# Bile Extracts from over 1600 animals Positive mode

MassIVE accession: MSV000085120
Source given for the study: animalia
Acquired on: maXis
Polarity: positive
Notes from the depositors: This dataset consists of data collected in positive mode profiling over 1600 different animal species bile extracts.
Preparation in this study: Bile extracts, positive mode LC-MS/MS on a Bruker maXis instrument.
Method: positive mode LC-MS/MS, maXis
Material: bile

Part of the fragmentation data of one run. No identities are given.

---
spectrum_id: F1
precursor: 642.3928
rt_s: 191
mz_values: [157.094, 169.099, 183.124, 185.095, 203.098, 205.118, 253.163, 270.193, 302.166, 303.174, 313.232, 324.196, 341.228, 373.207, 543.328, 544.340, 602.023, 642.395]
intensity_values: [6, 7, 6, 10, 5, 6, 26, 17, 24, 5, 8, 8, 11, 8, 17, 6, 4, 100]

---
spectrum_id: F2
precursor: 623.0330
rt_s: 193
mz_values: [287.944, 289.942, 290.926, 291.936, 331.952, 351.960, 393.971, 413.979, 415.973, 455.988, 457.980, 475.992, 477.990, 478.990, 540.007, 541.010, 558.019, 623.031]
intensity_values: [5, 6, 5, 5, 13, 9, 23, 18, 15, 25, 7, 25, 38, 5, 100, 13, 36, 87]

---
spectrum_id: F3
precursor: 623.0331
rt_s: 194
mz_values: [269.933, 287.948, 289.945, 290.927, 331.954, 351.957, 353.954, 393.970, 413.977, 415.974, 455.988, 457.981, 475.991, 477.990, 540.006, 541.009, 558.016, 623.032]
intensity_values: [5, 6, 9, 6, 15, 12, 5, 26, 16, 14, 17, 7, 21, 40, 100, 12, 37, 93]

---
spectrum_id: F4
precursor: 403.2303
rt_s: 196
mz_values: [116.067, 119.045, 123.044, 129.104, 136.074, 147.043, 165.055, 166.060, 182.081, 183.082, 185.095, 253.164, 254.170, 256.161, 270.191, 313.237, 324.207, 341.229]
intensity_values: [12, 9, 15, 15, 100, 11, 95, 14, 90, 10, 9, 84, 12, 14, 27, 16, 19, 27]

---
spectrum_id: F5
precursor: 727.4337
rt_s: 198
mz_values: [185.165, 186.085, 188.139, 197.127, 201.122, 213.159, 215.140, 226.117, 227.103, 296.197, 299.168, 301.150, 314.206, 427.288, 481.275, 499.275, 594.361, 612.370]
intensity_values: [10, 30, 13, 43, 15, 10, 42, 27, 26, 100, 29, 10, 40, 21, 10, 11, 20, 18]

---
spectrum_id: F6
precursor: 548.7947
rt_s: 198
mz_values: [110.070, 116.069, 136.073, 185.161, 213.161, 266.124, 279.134, 280.134, 333.223, 367.187, 367.205, 395.207, 412.243, 458.222, 459.239, 476.242, 523.255, 524.258]
intensity_values: [29, 68, 100, 14, 17, 17, 31, 17, 17, 15, 19, 27, 30, 16, 14, 14, 53, 13]

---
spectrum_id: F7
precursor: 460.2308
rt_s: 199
mz_values: [120.075, 130.048, 136.074, 148.062, 167.116, 195.113, 217.135, 233.124, 235.142, 261.128, 263.137, 266.150, 316.149, 360.175, 363.180, 410.202, 413.206, 457.243]
intensity_values: [23, 20, 92, 49, 14, 39, 21, 27, 100, 23, 61, 20, 17, 16, 15, 20, 44, 15]

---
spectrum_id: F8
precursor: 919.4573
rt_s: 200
mz_values: [126.051, 136.074, 195.115, 235.148, 245.128, 263.139, 316.150, 363.205, 372.190, 410.211, 413.203, 414.204, 507.258, 510.254, 511.252, 512.268, 657.321, 658.330]
intensity_values: [4, 5, 9, 4, 5, 6, 6, 3, 5, 4, 37, 6, 3, 100, 23, 4, 8, 4]

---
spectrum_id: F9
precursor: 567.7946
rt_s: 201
mz_values: [102.053, 120.062, 197.130, 213.086, 215.140, 231.096, 232.100, 233.123, 243.129, 249.107, 261.123, 269.120, 286.149, 344.175, 496.253, 513.277, 514.279, 515.272]
intensity_values: [15, 26, 7, 24, 18, 85, 7, 17, 14, 16, 12, 11, 9, 8, 9, 100, 33, 6]

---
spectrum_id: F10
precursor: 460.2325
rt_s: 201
mz_values: [120.078, 132.103, 136.073, 137.078, 143.117, 148.060, 167.124, 189.120, 195.111, 201.123, 229.135, 235.137, 236.147, 263.137, 266.144, 316.153, 363.197, 413.193]
intensity_values: [22, 16, 100, 17, 15, 39, 17, 28, 15, 15, 16, 53, 15, 27, 20, 30, 16, 27]

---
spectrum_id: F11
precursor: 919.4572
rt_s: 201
mz_values: [136.076, 170.097, 195.114, 245.131, 263.136, 316.148, 372.190, 373.190, 413.130, 413.201, 414.204, 507.262, 510.110, 510.256, 511.261, 512.255, 657.327, 919.468]
intensity_values: [6, 3, 3, 5, 9, 11, 6, 4, 3, 37, 9, 4, 5, 100, 29, 4, 12, 4]

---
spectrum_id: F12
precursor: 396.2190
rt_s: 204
mz_values: [110.073, 116.069, 117.073, 120.079, 121.089, 129.099, 136.070, 166.067, 176.108, 182.048, 221.123, 224.175, 235.129, 251.149, 266.105, 267.113, 332.140, 379.246]
intensity_values: [25, 52, 14, 100, 13, 34, 13, 15, 26, 13, 35, 12, 13, 24, 15, 28, 13, 13]
